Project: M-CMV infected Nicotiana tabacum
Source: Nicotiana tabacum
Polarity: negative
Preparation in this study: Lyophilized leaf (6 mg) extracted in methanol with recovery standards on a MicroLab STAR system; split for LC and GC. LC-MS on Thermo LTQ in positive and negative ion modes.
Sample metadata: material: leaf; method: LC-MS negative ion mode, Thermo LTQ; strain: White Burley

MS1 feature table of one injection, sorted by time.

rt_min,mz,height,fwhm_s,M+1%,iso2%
1.91,279.0,2.1e3,3,-,-
1.91,403.2,1.6e3,2,-,-
1.91,346.2,1.4e3,2,-,-
1.91,233.9,1.3e3,4,-,-
1.91,399.2,1.2e3,2,-,-
1.91,509.2,1.1e3,5,-,-
1.91,344.1,1.1e3,2,-,-
1.91,452.2,9.7e2,2,-,-
1.91,398.3,8.6e2,3,-,-
1.91,230.1,3.6e3,3,-,-
1.91,254.5,3.0e3,27,-,-
1.91,231.1,2.9e3,2,-,-
1.91,229.2,2.5e3,3,-,-
1.91,240.1,2.2e3,2,-,-
1.91,384.2,1.8e3,2,-,-
1.91,383.2,1.7e3,2,-,-
1.91,382.2,1.7e3,2,-,-
1.91,218.0,1.6e3,2,-,-
1.91,242.0,1.6e3,3,-,-
1.91,359.1,1.2e3,3,-,-
1.91,538.5,1.1e3,3,-,-
1.91,314.8,1.1e3,13,-,-
1.91,343.1,9.8e2,2,-,-
1.91,539.6,8.9e2,2,-,-
1.91,341.4,8.9e2,6,-,-
1.92,307.2,3.3e3,2,19,-
1.92,358.2,2.1e3,2,-,-
1.92,228.2,1.7e3,4,-,-
1.92,289.0,1.1e3,2,-,-
1.93,270.1,2.3e3,2,-,-
1.93,233.1,1.6e3,5,-,-
1.93,235.1,1.2e3,3,-,-
1.93,332.9,7.6e2,3,-,-
1.94,247.1,1.7e3,2,-,-
1.94,275.1,8.6e2,2,-,-
1.95,258.2,2.8e3,3,-,-
1.95,222.1,2.3e3,3,-,-
1.95,245.1,2.1e3,2,-,-
1.95,369.2,1.2e3,2,30,-
1.95,248.1,8.8e2,3,-,-
